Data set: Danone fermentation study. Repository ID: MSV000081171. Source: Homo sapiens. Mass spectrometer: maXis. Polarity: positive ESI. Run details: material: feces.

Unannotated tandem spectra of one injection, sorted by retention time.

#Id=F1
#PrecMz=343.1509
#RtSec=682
m/z (Th)	Relative
163.0758	999
105.0356	175
164.0802	112
304.9223	48
163.0444	46
106.0363	43
299.9029	39
285.0419	36
265.8387	35
320.0119	35
157.0419	34
223.8990	34
277.9108	34
309.8883	34
236.8327	33
295.3380	32
283.9327	31
341.2745	31
296.3717	28
298.8984	28
313.3511	28
278.9161	27
303.8973	27
320.3473	25
329.1573	25
327.0890	24
95.0496	23
246.8332	23
278.8766	23
297.8807	23
314.8752	23
329.0045	23
311.7473	22
277.8557	21
298.3622	21
304.8943	21
$$$$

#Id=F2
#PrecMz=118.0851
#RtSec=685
m/z (Th)	Relative
118.0863	999
105.0115	79
96.0114	44
$$$$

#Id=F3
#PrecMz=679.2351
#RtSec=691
m/z (Th)	Relative
365.1348	999
337.1060	594
486.6736	142
575.5409	130
366.1374	126
608.2173	126
209.7540	111
204.0870	98
625.9489	98
572.4587	95
587.8853	95
609.1539	95
105.0338	89
609.5964	89
635.9357	89
602.6080	85
367.1437	79
531.2969	79
341.8421	76
539.7767	76
543.6625	73
556.6326	73
471.7564	70
586.8726	70
618.2524	70
357.7414	66
365.0953	66
657.7203	66
484.6673	63
537.2171	63
606.6669	63
608.7064	63
610.8303	63
338.1028	60
347.0183	60
372.8690	60
$$$$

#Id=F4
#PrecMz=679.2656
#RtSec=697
m/z (Th)	Relative
365.1386	999
337.1049	688
366.1381	403
338.1158	210
163.0757	177
339.1074	147
365.1020	147
467.0763	111
510.6750	108
629.8671	108
149.0554	105
534.2736	105
487.8685	102
638.9303	92
599.2701	88
365.0506	82
619.3195	82
630.9178	79
151.0612	75
553.8412	75
599.6469	69
527.8961	65
560.1499	65
337.0584	62
355.7613	62
406.7425	59
542.7307	56
558.7656	52
580.0733	52
$$$$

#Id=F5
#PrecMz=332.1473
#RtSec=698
m/z (Th)	Relative
149.0591	999
150.0607	115
105.0323	113
151.0684	26
291.9171	22
306.2284	20
193.1564	17
266.9127	17
305.0545	17
213.1484	16
284.9261	16
202.8864	15
284.8847	15
202.8624	12
$$$$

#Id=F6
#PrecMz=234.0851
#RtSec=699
m/z (Th)	Relative
211.9391	999
197.0152	597
193.9303	521
201.9026	402
234.0844	337
215.0180	326
216.0211	282
229.9538	261
193.9094	239
206.9378	228
212.9960	228
105.0380	217
209.9133	196
$$$$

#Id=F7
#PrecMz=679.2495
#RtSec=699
m/z (Th)	Relative
365.1377	999
337.1060	590
338.1082	192
366.1573	143
347.0176	81
150.0637	70
455.8250	70
645.2305	68
486.6963	64
521.2395	64
572.6987	62
521.8086	60
167.0274	55
338.0292	55
83.0162	51
439.7759	51
480.8154	49
241.8814	47
367.1455	45
149.0578	40
365.0298	40
424.7499	38
438.7679	38
653.6758	38
595.7191	36
638.8763	36
656.3032	36
366.8730	34
566.6716	34
$$$$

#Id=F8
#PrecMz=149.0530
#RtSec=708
m/z (Th)	Relative
105.0333	999
135.1045	191
121.9605	92
134.0994	84
117.0263	57
88.0119	51
84.9574	48
106.0355	48
93.0956	42
78.9964	40
123.9544	37
$$$$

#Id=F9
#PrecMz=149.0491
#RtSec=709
m/z (Th)	Relative
105.0324	999
77.0384	143
108.0583	139
135.1060	132
126.9703	107
137.0315	103
95.0506	93
130.0102	61
$$$$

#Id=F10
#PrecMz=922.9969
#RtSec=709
m/z (Th)	Relative
923.0103	999
789.9941	577
677.9728	249
321.9273	142
565.9671	137
453.9439	113
250.9099	92
790.9869	77
433.9451	75
341.9319	67
657.9664	64
245.9403	62
545.9606	61
247.9359	59
563.9632	58
229.9216	54
678.9807	53
319.9367	52
232.9224	52
212.9165	51
454.9409	51
339.9368	41
236.9564	41
655.9703	39
451.9540	38
675.9790	35
167.9373	35
808.0359	34
543.9601	34
635.9578	31
$$$$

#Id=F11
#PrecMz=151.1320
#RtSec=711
m/z (Th)	Relative
135.1053	999
105.0354	416
126.0447	241
145.9802	197
126.9972	182
132.0012	182
82.0132	168
104.9975	168
140.9464	160
107.0377	153
113.9644	139
129.0733	139
136.1079	124
$$$$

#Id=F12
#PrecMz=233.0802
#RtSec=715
m/z (Th)	Relative
233.0780	999
105.0340	235
215.0255	119
188.9322	98
145.0181	80
159.1165	66
209.0662	64
216.8933	59
150.9568	57
192.9723	55
209.9778	46
211.9423	46
227.9636	46
193.9326	43
217.7976	41
$$$$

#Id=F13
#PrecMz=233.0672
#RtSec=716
m/z (Th)	Relative
105.0358	999
215.0226	557
205.0143	506
221.9756	455
209.0516	443
163.1157	379
208.9655	379
170.9222	354
158.9618	278
193.9374	265
197.0074	253
190.9615	228
191.0265	228
211.9345	228
$$$$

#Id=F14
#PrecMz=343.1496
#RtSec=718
m/z (Th)	Relative
163.0755	999
164.0776	126
105.0321	118
314.1418	54
320.3779	51
334.8683	45
165.0799	40
341.2716	40
195.1394	38
341.1649	37
285.0228	35
242.9430	34
106.0344	32
161.0079	31
222.8603	29
254.8539	29
274.8642	28
332.9776	25
$$$$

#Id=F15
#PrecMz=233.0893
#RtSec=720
m/z (Th)	Relative
215.0291	999
160.9903	687
218.0619	645
192.1433	624
81.0354	582
204.0239	562
105.0314	520
221.0700	500
136.0952	458
210.9459	375
163.0038	354
$$$$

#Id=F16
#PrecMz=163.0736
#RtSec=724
m/z (Th)	Relative
163.0755	999
105.0356	627
117.9781	151
105.0169	92
158.0334	86
121.0676	80
136.9535	77
148.0540	77
121.9518	74
80.9446	71
90.9483	65
141.9588	65
135.9641	59
129.9704	53
$$$$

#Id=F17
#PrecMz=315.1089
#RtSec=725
m/z (Th)	Relative
149.0592	999
150.0612	145
105.0354	109
313.3451	24
313.2759	12
128.9457	12
151.0471	11
244.8993	11
247.0100	11
219.9879	11
264.9095	11
248.8938	10
$$$$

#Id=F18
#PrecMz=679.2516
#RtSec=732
m/z (Th)	Relative
365.1346	999
337.1064	751
338.1019	114
366.1425	89
444.6953	74
105.0318	72
352.9315	72
596.0179	60
475.8513	56
420.8067	51
197.0154	49
536.3705	49
292.9141	47
368.7926	47
471.9380	47
608.3975	43
395.7757	42
618.9109	40
383.1414	36
384.2651	34
603.9374	34
597.9356	33
434.0639	31
$$$$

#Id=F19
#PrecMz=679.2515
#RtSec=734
m/z (Th)	Relative
365.1378	999
337.1027	407
366.1391	268
338.1246	72
424.3695	58
486.7370	53
581.2202	51
296.8723	44
365.0789	44
588.7355	44
407.0273	42
570.3597	41
557.4001	37
396.9229	35
475.3311	35
580.0114	35
598.9454	35
213.9927	33
436.1100	33
396.7761	32
558.8904	32
403.0124	30
420.8707	30
243.1059	28
338.0702	28
367.1450	28
636.5389	28
$$$$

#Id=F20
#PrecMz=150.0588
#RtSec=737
m/z (Th)	Relative
105.0334	999
135.1053	773
132.0041	237
104.0100	226
122.0143	181
116.9642	119
108.9888	107
$$$$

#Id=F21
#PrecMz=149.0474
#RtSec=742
m/z (Th)	Relative
105.0323	999
77.0393	230
126.9723	87
107.0057	83
132.0031	79
106.0348	68
$$$$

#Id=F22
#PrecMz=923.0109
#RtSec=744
m/z (Th)	Relative
923.0120	999
789.9913	520
677.9777	286
321.9285	143
247.9337	128
565.9592	119
453.9460	105
319.9319	70
678.9843	63
245.9384	61
229.9206	57
790.9963	55
250.9146	53
413.9361	53
563.9622	52
299.9294	43
342.9225	39
317.9334	39
185.9482	35
454.9305	35
807.9935	35
451.9532	34
175.9834	33
657.9532	32
675.9870	31
248.9144	29
545.9525	28
236.9559	27
566.9453	27
173.9936	26
341.9397	26
433.9460	26
543.9657	25
$$$$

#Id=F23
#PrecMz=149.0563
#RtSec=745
m/z (Th)	Relative
149.0595	999
105.0329	126
130.0074	29
122.0237	18
137.0468	15
132.0018	11
123.1136	9
135.1033	9
131.9286	8
$$$$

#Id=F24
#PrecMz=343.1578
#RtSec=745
m/z (Th)	Relative
163.0746	999
105.0333	231
164.0804	161
207.0635	36
283.0294	33
290.8859	33
233.9449	31
250.9824	31
280.9958	30
284.0278	29
341.3592	27
106.0353	25
285.1853	25
316.9012	24
323.1751	24
146.9736	23
272.9496	22
296.0809	19
298.8792	19
$$$$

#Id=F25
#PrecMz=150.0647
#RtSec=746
m/z (Th)	Relative
105.0335	999
150.0609	291
134.1007	216
135.1036	168
106.0352	153
126.9964	119
95.0488	112
120.0800	104
147.8466	93
78.0404	89
132.0060	89
$$$$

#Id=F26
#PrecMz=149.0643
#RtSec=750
m/z (Th)	Relative
105.0318	999
126.0586	145
77.0357	98
98.9677	98
106.0329	91
135.1056	91
135.9885	91
135.0855	80
$$$$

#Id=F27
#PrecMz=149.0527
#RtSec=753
m/z (Th)	Relative
105.0338	999
135.1050	77
134.0993	74
105.0132	64
$$$$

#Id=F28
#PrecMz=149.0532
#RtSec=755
m/z (Th)	Relative
105.0355	999
95.0468	255
129.9526	221
108.9153	201
131.9735	148
135.1055	141
105.0139	127
132.0058	127
92.9106	121
113.9625	114
$$$$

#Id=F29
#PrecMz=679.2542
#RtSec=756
m/z (Th)	Relative
365.1352	999
337.1014	336
366.1420	158
338.1031	131
277.1859	56
302.9609	49
609.9460	49
549.9926	47
174.1294	41
365.0826	40
527.2656	40
542.0173	40
655.6687	40
183.0151	38
286.8104	36
554.4080	35
367.1425	33
388.7761	32
513.8117	32
90.9748	30
337.0646	30
668.0651	29
676.8557	29
105.0332	27
337.3524	27
523.9150	27
535.8151	27
218.9819	26
327.1194	26
339.1116	26
614.7505	26
$$$$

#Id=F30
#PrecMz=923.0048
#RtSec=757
m/z (Th)	Relative
923.0125	999
789.9901	577
677.9787	350
565.9691	210
321.9277	209
453.9471	106
247.9312	105
319.9322	99
791.0065	95
657.9659	73
566.9313	64
245.9370	63
451.9568	63
563.9658	60
675.9787	57
342.9283	56
229.9197	51
433.9455	49
250.9112	49
454.9397	48
339.9308	46
769.9720	43
431.9392	40
543.9590	40
317.9362	39
545.9529	39
236.9551	37
678.9781	34
792.0091	32
337.9475	31
341.9326	30
$$$$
